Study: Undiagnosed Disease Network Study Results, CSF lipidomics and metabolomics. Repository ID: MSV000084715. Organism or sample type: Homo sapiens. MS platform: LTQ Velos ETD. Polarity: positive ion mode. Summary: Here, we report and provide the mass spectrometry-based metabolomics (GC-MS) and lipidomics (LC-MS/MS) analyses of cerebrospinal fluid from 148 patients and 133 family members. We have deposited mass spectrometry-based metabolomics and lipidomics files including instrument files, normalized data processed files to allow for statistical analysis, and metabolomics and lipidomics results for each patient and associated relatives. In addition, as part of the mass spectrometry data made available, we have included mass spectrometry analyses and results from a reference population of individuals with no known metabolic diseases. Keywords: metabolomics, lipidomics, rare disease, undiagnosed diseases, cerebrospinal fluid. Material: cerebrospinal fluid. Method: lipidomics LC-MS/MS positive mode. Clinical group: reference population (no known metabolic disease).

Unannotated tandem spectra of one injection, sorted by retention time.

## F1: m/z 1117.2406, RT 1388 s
mz,intensity
818.049,4
892.149,11
904.940,10
906.164,16
920.238,7
979.114,4
980.139,29
993.443,8
994.194,29
1009.281,10
1010.249,55
1011.237,4
1029.056,5
1068.218,39
1075.163,6
1076.008,8
1081.006,8
1082.132,100
1082.750,5
1084.023,19
1098.966,7
1100.282,58

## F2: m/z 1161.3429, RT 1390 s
mz,intensity
281.043,19
341.113,6
342.210,15
343.014,7
354.971,30
356.440,11
357.045,26
415.122,6
429.115,13
430.117,21
431.200,10
455.262,6
640.582,13
727.372,7
806.868,25
810.659,7
811.763,23
813.687,20
817.170,13
889.510,8
891.513,21
982.374,14
1021.595,12
1072.816,7
1073.791,35
1077.300,22
1097.306,12
1102.536,6
1104.082,13
1112.615,62
1113.235,100
1115.695,8
1124.596,13
1126.282,39
1127.251,68
1143.633,30

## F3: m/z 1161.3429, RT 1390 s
mz,intensity
266.041,8
340.998,77
355.035,21
356.091,31
416.094,10
429.271,38
430.280,70
445.312,9
610.058,18
667.191,10
678.433,15
810.828,10
812.493,9
816.267,21
818.558,20
833.106,21
833.783,16
848.771,9
875.782,12
890.546,21
937.868,19
967.876,15
998.958,24
1046.038,34
1052.553,14
1057.979,16
1073.134,39
1076.863,37
1085.792,16
1087.666,17
1101.912,39
1103.892,30
1112.081,100
1123.482,10
1142.884,44
1143.593,20

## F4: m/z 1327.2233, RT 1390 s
mz,intensity
1101.095,24
1114.231,7
1115.152,8
1188.121,14
1189.076,67
1202.252,7
1203.158,14
1204.024,6
1205.188,22
1221.347,18
1276.272,18
1277.223,100
1292.371,27
1293.207,54

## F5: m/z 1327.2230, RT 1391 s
mz,intensity
1025.954,6
1100.068,15
1114.041,13
1129.498,4
1187.174,8
1188.148,50
1202.112,10
1204.103,22
1218.959,8
1220.185,16
1274.996,9
1276.189,100
1277.619,7
1291.369,26
1292.220,64

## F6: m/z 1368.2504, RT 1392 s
mz,intensity
300.062,10
429.209,18
606.705,29
724.230,14
809.720,23
819.211,8
840.870,6
863.937,12
1040.475,12
1089.640,20
1090.827,100
1091.744,15
1103.166,6
1137.750,20
1146.389,14
1149.505,36
1174.731,24
1182.154,7
1184.415,12
1198.883,29
1206.889,28
1226.577,17
1253.461,13
1280.878,71
1284.595,41
1295.873,21
1305.726,13
1309.240,13
1310.684,20
1316.588,13
1326.475,35
1329.538,16
1333.391,16
1336.226,17
1350.831,33
1352.229,19

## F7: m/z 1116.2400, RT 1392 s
mz,intensity
671.112,6
763.768,5
771.096,8
799.499,6
806.113,4
809.824,6
891.109,4
893.051,5
894.187,4
905.136,14
919.129,13
939.939,9
954.213,9
979.059,8
988.630,5
993.241,54
1009.109,100
1025.922,5
1027.898,45
1067.168,50
1074.965,8
1076.981,5
1079.794,12
1080.708,21
1081.419,34
1083.168,16
1097.908,6
1098.593,15
1099.319,40

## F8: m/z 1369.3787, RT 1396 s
mz,intensity
325.049,5
328.082,4
341.015,20
341.947,5
343.064,5
355.085,33
356.178,22
357.019,10
358.151,10
371.096,7
429.052,38
430.049,26
431.123,22
446.094,4
503.043,21
504.096,16
505.056,11
506.046,7
577.214,6
578.354,5
1098.387,5
1113.328,4
1114.266,4
1318.656,5
1319.813,9
1334.445,26
1335.600,42
1336.326,100

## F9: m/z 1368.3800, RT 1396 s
mz,intensity
281.067,8
324.934,6
341.058,21
355.024,57
371.076,8
429.159,62
445.169,8
503.080,36
519.058,4
577.017,4
1094.959,7
1331.652,23
1332.542,30
1333.214,100

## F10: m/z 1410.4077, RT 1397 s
mz,intensity
712.349,33
741.149,35
892.202,40
965.729,47
1114.153,17
1115.202,12
1188.215,24
1247.037,73
1315.478,43
1321.155,22
1335.309,15
1348.053,18
1353.224,25
1363.424,100
1372.098,34
1391.737,24
1392.998,41

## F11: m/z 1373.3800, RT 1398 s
mz,intensity
282.125,1
327.056,1
329.026,1
340.821,1
342.071,1
343.029,1
355.044,2
356.045,2
357.130,2
358.069,1
362.025,1
415.128,1
429.135,3
430.090,2
431.093,3
432.128,1
433.172,1
445.086,1
446.064,1
503.206,1
504.180,1
505.116,2
506.196,1
508.075,1
1100.189,1
1114.421,1
1321.793,1
1336.064,1
1337.258,5
1338.209,12
1373.374,100

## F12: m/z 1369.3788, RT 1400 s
mz,intensity
281.096,7
284.787,4
324.937,5
341.099,11
343.077,11
355.025,46
356.099,25
357.128,12
415.020,5
429.134,58
430.074,28
431.081,30
445.147,13
446.243,7
503.071,24
504.048,13
505.155,27
1095.183,5
1319.389,5
1333.708,22
1334.656,57
1335.339,100

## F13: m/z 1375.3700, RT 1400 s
mz,intensity
432.115,1
1339.564,1
1340.365,1
1375.375,100

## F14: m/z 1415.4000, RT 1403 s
mz,intensity
379.055,14
640.164,13
971.132,4
1063.272,62
1117.466,14
1132.767,15
1192.017,15
1193.220,14
1223.298,12
1233.942,21
1252.098,6
1256.514,6
1267.311,21
1297.829,13
1299.631,24
1311.029,14
1330.787,19
1357.364,17
1358.357,17
1359.775,25
1367.182,13
1379.020,11
1386.693,20
1397.272,89
1399.092,100

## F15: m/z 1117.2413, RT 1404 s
mz,intensity
340.771,8
342.034,5
818.953,18
819.962,7
867.879,4
892.999,41
906.994,13
925.971,5
938.965,5
980.084,27
981.152,75
986.867,6
995.250,15
1002.886,4
1011.252,32
1028.975,7
1030.171,15
1068.501,20
1069.269,100
1074.807,11
1076.962,10
1081.623,4
1083.092,33
1085.166,61
1089.528,21
1090.172,7
1099.370,8
1100.999,22

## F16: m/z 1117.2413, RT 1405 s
mz,intensity
429.334,7
535.945,11
701.623,5
772.492,4
835.054,7
891.206,5
892.164,15
905.492,5
953.098,5
955.078,7
980.010,69
994.084,9
1009.277,5
1010.297,7
1029.085,19
1058.120,6
1067.998,100
1075.026,23
1076.019,9
1076.761,8
1079.176,5
1080.256,10
1082.045,23
1084.176,36
1089.152,6
1090.612,6
1098.913,4
1100.085,28
1102.802,5
1108.477,5

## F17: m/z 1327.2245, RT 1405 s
mz,intensity
594.914,5
1043.454,4
1100.930,21
1114.934,16
1131.264,9
1188.910,100
1202.896,15
1204.042,17
1205.110,90
1218.955,5
1220.413,20
1221.128,65
1267.697,5
1276.214,10
1277.135,79
1291.989,10
1293.051,80
1293.660,5

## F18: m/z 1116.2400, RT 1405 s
mz,intensity
771.516,8
805.963,7
850.847,6
891.121,27
892.678,6
893.958,12
905.082,17
939.856,12
952.944,5
954.028,8
979.042,70
992.664,6
993.286,15
1004.608,8
1009.286,12
1011.668,8
1025.970,7
1027.001,8
1028.077,43
1033.932,6
1058.644,16
1066.383,13
1067.055,100
1067.853,12
1074.880,41
1075.889,7
1077.931,6
1080.119,14
1081.266,28
1083.014,32
1088.487,26
1089.716,12
1090.709,7
1097.685,10
1098.898,26
1099.609,8

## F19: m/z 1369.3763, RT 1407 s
mz,intensity
281.142,11
324.997,4
327.025,7
341.058,33
342.060,13
355.045,38
356.092,22
359.054,4
371.167,6
372.170,5
429.138,47
430.065,18
445.025,11
446.344,5
503.146,35
504.118,24
577.175,7
651.187,5
1037.134,5
1091.057,8
1096.311,6
1233.319,7
1316.643,4
1318.215,15
1331.985,7
1333.340,73
1334.315,100
1346.817,5
1351.696,4

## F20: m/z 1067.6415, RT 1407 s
mz,intensity
899.456,21
955.517,100
1011.580,12

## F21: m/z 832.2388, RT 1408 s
mz,intensity
147.066,13
149.045,25
207.032,8
221.084,50
225.043,13
239.095,10
266.999,14
281.051,55
285.009,16
299.062,24
326.966,7
341.017,30
344.976,5
355.070,100
359.028,14
400.984,13
415.037,24
429.088,6

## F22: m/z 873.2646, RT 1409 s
mz,intensity
198.082,20
310.362,24
469.801,12
483.466,44
491.388,28
599.447,42
603.425,25
633.555,17
693.690,25
711.462,57
740.855,43
789.024,18
792.578,17
798.448,40
799.666,10
810.504,44
812.394,21
814.956,12
825.799,30
826.744,28
830.868,68
838.293,44
839.529,36
842.549,33
845.872,47
854.723,25
856.556,100
858.765,75
863.671,19

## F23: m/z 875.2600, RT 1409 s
mz,intensity
184.110,20
354.979,27
415.458,31
485.307,8
590.365,45
647.637,23
685.375,53
749.484,8
778.483,8
795.524,21
799.668,32
815.528,41
816.503,100
839.789,48
844.892,26
856.776,20
857.694,23

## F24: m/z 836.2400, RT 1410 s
mz,intensity
147.065,21
149.045,43
149.062,10
151.041,15
207.032,12
221.084,59
222.084,23
223.081,38
225.043,16
239.095,14
266.998,12
268.996,12
281.051,44
282.051,26
283.048,47
284.049,16
285.009,14
286.010,11
287.007,13
299.062,17
300.063,13
301.059,25
341.017,17
342.017,15
343.015,31
344.017,10
355.070,60
356.070,58
357.067,100
358.068,40
359.061,24
361.025,13
402.982,14
416.037,10
417.033,25
418.034,13

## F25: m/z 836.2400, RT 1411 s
mz,intensity
221.161,6
266.966,6
268.042,5
269.050,10
281.066,19
282.023,15
282.993,19
284.045,6
285.033,6
343.017,7
355.060,53
356.050,58
357.058,100
358.033,39
359.071,29
430.106,5
431.151,12
432.135,7
433.112,7
504.099,7
505.090,18
506.169,10
507.094,13
579.218,5
819.195,10

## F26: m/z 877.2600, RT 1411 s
mz,intensity
191.017,4
354.120,26
357.079,14
371.285,10
433.155,10
459.211,10
461.040,17
462.090,14
475.120,15
476.185,6
505.068,14
594.979,26
599.591,8
620.607,8
636.374,13
638.616,12
667.864,20
731.266,4
777.712,20
789.037,100
790.102,20
791.974,38
815.726,6
817.893,8
820.559,10
843.740,10
848.625,11
859.768,42
860.787,48
872.210,10

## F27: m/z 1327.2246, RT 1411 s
mz,intensity
353.186,4
775.440,6
864.045,6
877.909,5
1026.128,17
1098.849,5
1100.200,7
1108.789,5
1112.983,5
1114.082,21
1115.417,5
1174.315,8
1187.243,9
1188.076,25
1200.539,8
1202.146,22
1203.034,10
1204.078,80
1219.444,5
1220.181,42
1222.625,7
1239.200,12
1240.374,6
1242.434,36
1276.087,100
1292.073,52
1294.189,5
1309.637,4

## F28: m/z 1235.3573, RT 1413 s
mz,intensity
266.944,7
271.056,6
281.198,8
283.280,7
285.230,5
325.033,8
340.997,7
341.810,7
355.126,31
356.218,17
357.011,14
373.286,5
429.145,33
430.145,21
431.061,27
446.416,5
503.193,36
504.132,20
505.160,23
651.247,7
762.453,5
949.304,5
1170.843,5
1185.688,25
1186.808,80
1187.417,100
1200.474,14
1201.334,29

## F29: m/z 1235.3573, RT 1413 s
mz,intensity
281.129,7
327.940,6
342.087,5
354.982,25
356.146,10
372.201,4
429.117,48
430.097,18
444.111,5
445.142,17
446.140,5
503.088,38
504.170,9
1092.802,6
1185.212,21
1186.305,100
1200.414,23

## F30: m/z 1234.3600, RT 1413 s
mz,intensity
281.064,15
355.039,27
429.099,44
503.143,26
1089.693,4
1145.982,4
1183.711,9
1185.103,100
1198.849,14
1199.503,6

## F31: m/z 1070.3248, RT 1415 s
mz,intensity
266.969,21
268.125,13
268.888,15
281.001,35
297.145,11
325.106,6
326.019,7
327.151,8
341.093,24
342.081,18
355.168,26
356.152,19
359.071,8
360.314,13
371.123,62
372.188,27
429.083,21
430.104,16
445.176,52
446.309,42
519.127,16
520.268,14
594.319,8
668.955,6
703.427,12
727.574,30
957.785,14
958.549,6
983.007,19
983.964,13
1014.836,35
1015.717,100
1017.149,6
1024.890,5
1051.783,7
1053.919,13

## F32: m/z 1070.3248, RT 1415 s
mz,intensity
281.026,5
325.072,6
341.040,7
355.077,10
371.112,16
429.055,10
445.158,16
957.591,5
958.494,24
1012.576,4
1013.573,39
1014.573,100
1015.816,5

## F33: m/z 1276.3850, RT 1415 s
mz,intensity
503.193,32
504.022,10
624.754,7
907.046,44
936.834,7
964.974,9
966.977,6
992.790,13
1027.275,21
1053.998,14
1055.208,8
1078.247,16
1100.967,64
1113.012,9
1115.070,14
1187.131,9
1187.974,22
1188.983,100
1189.707,25
1191.872,29
1217.898,43
1222.744,10
1224.333,19
1225.058,26
1225.742,9
1232.298,35
1237.003,12
1238.287,8
1243.052,15
1258.134,41
1259.848,34
1263.657,29

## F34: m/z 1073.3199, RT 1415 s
mz,intensity
250.961,13
267.233,15
281.046,23
282.124,14
299.944,15
327.000,18
341.074,44
355.191,15
356.215,25
357.160,22
358.125,17
371.222,32
372.114,36
373.109,45
374.241,14
429.317,33
430.143,17
431.332,16
445.143,35
446.268,10
446.958,21
448.434,8
506.241,9
518.891,11
521.073,8
727.658,72
728.596,100
729.552,43
832.989,7
849.098,8
851.998,14
985.023,11
1014.018,8
1030.268,8
1056.252,16
1068.771,10

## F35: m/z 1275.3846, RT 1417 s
mz,intensity
355.235,6
359.076,7
429.040,15
578.204,8
789.967,11
818.321,6
877.023,6
901.889,5
1012.089,8
1054.032,17
1100.105,5
1114.271,18
1143.089,6
1150.452,12
1187.268,25
1188.139,100
1215.816,12
1217.788,11
1220.468,13
1225.058,16
1226.023,11
1231.479,6
1241.384,89
1247.247,13
1252.015,11
1257.366,12
1258.932,9

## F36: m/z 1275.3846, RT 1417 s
mz,intensity
630.541,11
682.870,13
757.063,15
824.709,11
829.649,11
855.825,9
891.183,5
979.402,7
1010.700,6
1021.067,9
1039.107,7
1099.070,50
1113.015,54
1157.583,14
1159.556,17
1167.979,9
1174.557,4
1185.166,8
1186.428,54
1187.076,100
1189.775,25
1190.653,27
1213.364,8
1214.038,16
1215.073,17
1217.025,28
1222.095,6
1225.151,6
1226.001,10
1235.796,6
1236.965,6
1239.105,50
1240.100,35
1257.050,17
1258.344,24

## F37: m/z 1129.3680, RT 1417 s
mz,intensity
281.104,13
324.964,14
340.976,9
355.196,31
357.083,21
429.189,13
431.039,53
503.193,19
727.952,16
741.609,10
755.744,17
816.480,20
848.559,13
878.866,12
905.028,12
938.460,12
954.125,15
987.255,15
1022.668,18
1027.660,12
1029.580,20
1039.354,12
1041.262,22
1042.256,52
1072.017,9
1072.699,29
1075.030,23
1076.900,12
1077.934,21
1084.919,12
1088.855,20
1091.664,24
1094.876,22
1102.176,11
1109.663,10
1112.017,100

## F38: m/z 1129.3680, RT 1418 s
mz,intensity
281.136,25
325.982,19
355.094,34
356.105,23
428.459,7
429.326,16
459.535,13
464.980,13
504.197,13
525.409,10
592.443,12
648.291,17
825.580,20
849.056,13
873.686,17
966.292,39
1022.475,14
1024.603,13
1041.091,45
1057.833,15
1069.600,9
1070.381,16
1071.801,23
1073.635,16
1076.018,19
1077.972,16
1086.593,10
1089.376,21
1091.634,12
1093.518,65
1096.721,8
1097.857,22
1098.487,9
1111.010,100
1112.157,30
1113.111,65

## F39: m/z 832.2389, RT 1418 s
mz,intensity
147.065,14
149.045,28
207.032,8
221.084,51
225.043,14
239.095,11
266.998,14
281.051,55
285.009,17
299.061,24
326.966,7
341.017,29
344.977,6
355.070,100
359.029,13
400.984,15
415.036,24
429.087,6

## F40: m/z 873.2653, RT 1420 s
mz,intensity
321.254,15
429.386,8
483.338,10
489.342,6
587.843,6
589.395,8
603.877,6
618.490,8
634.576,5
654.504,5
708.913,5
711.700,9
721.910,7
781.851,6
788.491,23
795.835,22
796.663,79
797.729,55
811.528,5
812.433,13
813.672,65
814.660,100
815.813,11
825.530,7
827.843,14
832.698,5
835.614,8
836.738,7
837.614,23
838.475,9
841.657,6
854.738,27
855.719,21
856.627,15
861.008,6
864.173,8
